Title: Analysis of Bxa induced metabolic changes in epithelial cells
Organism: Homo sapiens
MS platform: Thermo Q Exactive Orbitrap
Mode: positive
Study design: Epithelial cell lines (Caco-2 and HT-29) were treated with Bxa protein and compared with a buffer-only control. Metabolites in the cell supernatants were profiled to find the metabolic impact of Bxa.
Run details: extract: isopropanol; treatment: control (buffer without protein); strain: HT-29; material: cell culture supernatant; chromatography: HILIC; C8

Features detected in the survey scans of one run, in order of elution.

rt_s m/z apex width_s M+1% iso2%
807 158.027 1.7e5 1 - -
807 125.986 1.6e5 3 - -
807 132.102 1.2e5 3 - -
807 399.251 3.5e4 362 - -
807 146.165 2.4e4 176 - -
808 158.027 1.8e5 2 - -
809 74.096 8.9e4 8 6 -
809 125.986 1.8e5 5 - -
809 203.081 1.2e5 3 - -
811 158.027 1.8e5 5 - -
813 163.133 1.9e5 18 - -
813 215.089 1.9e4 26 - -
814 214.095 2.4e4 3 - -
815 239.149 3.8e4 318 14 -
816 166.086 3.4e4 152 10 -
817 158.027 1.9e5 8 - -
818 125.986 1.7e5 4 - -
819 182.985 8.2e4 12 - -
821 86.096 4.5e4 9 - -
821 125.986 1.7e5 3 - -
822 162.076 6.7e4 8 - -
823 125.986 1.7e5 6 - -
823 203.081 1.3e5 6 - -
825 100.076 4.1e4 312 - -
825 163.133 1.9e5 11 - -
826 182.985 7.9e4 4 6 -
826 203.081 1.3e5 2 - -
826 74.096 8.3e4 3 - -
827 195.123 3.9e4 207 - -
829 203.081 1.3e5 3 - -
829 74.096 8.8e4 4 - -
830 158.027 1.9e5 8 - -
831 203.081 1.2e5 4 - -
831 344.228 2.2e4 312 - -
831 125.986 1.7e5 6 - -
832 158.027 1.8e5 3 - -
832 162.076 6.7e4 14 - -
833 74.096 8.7e4 2 - -
834 132.102 1.2e5 37 - -
834 125.986 1.8e5 2 - -
835 74.096 8.4e4 5 - -
836 203.081 1.2e5 3 - -
836 158.027 2.0e5 10 - -
837 182.985 8.3e4 24 - -
837 125.986 1.7e5 3 - -
838 214.083 2.1e4 8 - -
839 180.087 2.7e4 363 - -
840 159.969 5.3e4 77 - -
841 74.096 8.3e4 2 - -
842 125.986 1.7e5 4 - -
844 163.133 1.9e5 7 - -
845 125.986 1.6e5 2 - -
845 158.027 1.9e5 2 - -
845 203.081 1.3e5 5 - -
845 144.982 7.3e4 62 - -
846 125.986 1.7e5 2 - -
846 214.084 1.9e4 6 - -
847 158.027 1.8e5 6 - -
848 74.096 8.2e4 3 7 -
849 163.133 1.8e5 7 - -
849 203.081 1.3e5 2 - -
850 125.986 1.6e5 4 - -
850 74.096 8.2e4 2 - -
851 170.081 6.4e4 29 - -
852 125.986 1.7e5 2 - -
852 203.081 1.2e5 1 - -
852 298.878 2.9e4 236 - -
853 214.083 1.9e4 8 - -
854 125.986 1.7e5 3 - -
854 162.076 6.5e4 17 - -
854 158.027 1.8e5 5 - -
856 158.027 1.9e5 2 - -
856 203.081 1.3e5 4 - -
859 125.986 1.6e5 3 - -
859 74.096 8.4e4 4 6 -
859 182.985 8.4e4 9 - -
859 163.133 1.8e5 10 - -
859 158.027 1.8e5 3 - -
860 125.986 1.7e5 1 - -
860 203.081 1.3e5 2 - -
861 125.986 1.6e5 5 - -
862 203.081 1.3e5 1 - -
862 158.027 1.8e5 3 - -
863 182.985 7.7e4 2 - -
864 158.027 1.9e5 3 - -
864 203.081 1.3e5 4 - -
865 182.985 8.3e4 8 - -
865 74.096 9.3e4 4 - -
865 195.123 4.1e4 113 11 13
866 144.066 2.7e4 320 - -
866 125.986 1.7e5 2 - -
868 144.982 7.7e4 31 - -
869 125.986 1.6e5 2 - -
871 203.081 1.3e5 4 - -
871 132.102 1.1e5 32 - -
872 214.096 1.9e4 12 - -
872 125.986 1.7e5 5 - -
874 163.133 1.8e5 4 - -
874 173.453 2.3e4 6 - -
874 203.085 1.3e5 1 19 -
874 189.070 7.2e4 1 - -
874 204.093 5.6e4 1 - -
874 215.073 3.4e4 1 - -
874 214.066 1.9e4 3 - -
875 158.027 1.7e5 2 - -
875 163.133 1.8e5 2 - -
876 182.985 8.5e4 15 - -
877 171.149 6.3e4 98 - -
877 125.986 1.6e5 3 - -
877 74.096 8.5e4 12 - -
879 163.133 1.9e5 13 - -
879 158.027 1.8e5 2 - -
879 125.986 1.7e5 2 - -
880 158.027 1.9e5 2 - -
880 126.055 2.9e4 289 - -
880 366.865 2.1e4 225 - -
881 86.096 4.5e4 41 - -
882 203.081 1.2e5 2 - -
882 194.154 3.9e4 362 - -
883 214.084 1.9e4 7 - -
884 125.986 1.7e5 6 - -
885 215.089 2.1e4 88 - -
885 214.096 2.0e4 9 - -
885 74.096 8.6e4 10 - -
885 113.964 6.4e4 174 - -
885 158.027 1.9e5 19 - -
887 125.986 1.6e5 1 - -
887 203.081 1.3e5 5 - -
889 203.081 1.3e5 2 - -
892 203.081 1.3e5 3 - -
892 74.096 8.5e4 17 - -
893 125.986 1.7e5 6 - -
894 187.999 2.6e4 228 - -
895 125.986 1.6e5 4 - -
895 203.081 1.3e5 3 - -
897 214.083 1.9e4 10 - -
898 203.081 1.3e5 2 - -
899 125.986 1.7e5 2 - -
900 182.985 8.0e4 3 - -
900 162.076 6.9e4 4 - -
901 182.985 8.2e4 2 6 -
902 125.986 1.7e5 3 - -
902 162.076 7.1e4 2 - -
903 203.081 1.2e5 2 - -
903 182.985 8.5e4 3 - -
903 158.027 1.8e5 3 - -
904 162.076 6.5e4 1 - -
905 203.081 1.3e5 3 - -
905 158.027 1.9e5 5 - -
905 162.076 6.4e4 2 - -
906 125.986 1.7e5 3 - -
907 203.081 1.2e5 2 - -
908 74.096 8.2e4 8 - -
908 300.202 2.1e4 290 - -
910 125.986 1.7e5 5 - -
910 84.960 5.2e4 52 - -
911 182.985 8.3e4 7 - -
911 158.027 1.9e5 3 - -
911 203.081 1.2e5 3 - -
913 162.076 6.9e4 19 - -
913 158.027 1.7e5 2 - -
913 163.133 1.8e5 6 - -
914 74.096 8.1e4 3 - -
915 182.985 8.2e4 2 - -
916 86.096 4.3e4 43 - -
917 144.982 8.4e4 46 - -
918 203.081 1.2e5 2 - -
918 182.985 8.8e4 9 - -
919 159.969 6.0e4 78 - -
919 125.986 1.7e5 7 - -
920 203.081 1.2e5 4 - -
922 158.027 1.9e5 9 - -
922 125.986 1.6e5 4 - -
924 128.071 5.0e4 56 - -
925 74.096 8.6e4 13 - -
926 125.986 1.6e5 2 - -
928 162.076 6.4e4 3 - -
930 125.986 1.7e5 4 - -
931 182.985 8.3e4 2 8 -
932 203.081 1.3e5 4 - -
934 158.027 1.8e5 23 - -
934 203.081 1.3e5 5 - -
934 162.076 6.3e4 9 - -
935 304.894 2.9e4 238 - -
935 163.133 1.9e5 41 - -
935 432.281 1.9e4 283 - -
936 182.985 9.1e4 4 6 -
937 146.980 3.8e4 308 - -
938 214.096 1.9e4 8 - -
938 74.096 8.6e4 7 - -
939 203.081 1.3e5 4 - -
940 162.076 6.6e4 7 - -
941 74.096 7.7e4 2 - -
943 182.985 8.7e4 9 - -
944 125.986 1.8e5 8 - -
945 162.076 6.8e4 4 - -
945 271.917 2.3e4 211 - -
946 203.081 1.3e5 5 - -
948 128.071 4.6e4 12 - -
948 203.081 1.3e5 3 - -
949 158.027 1.9e5 7 - -
950 74.096 8.5e4 5 - -
951 125.986 1.6e5 2 - -
952 203.081 1.3e5 3 - -
952 74.096 8.1e4 3 5 -
954 158.027 1.9e5 2 - -
959 212.074 4.2e4 277 - -
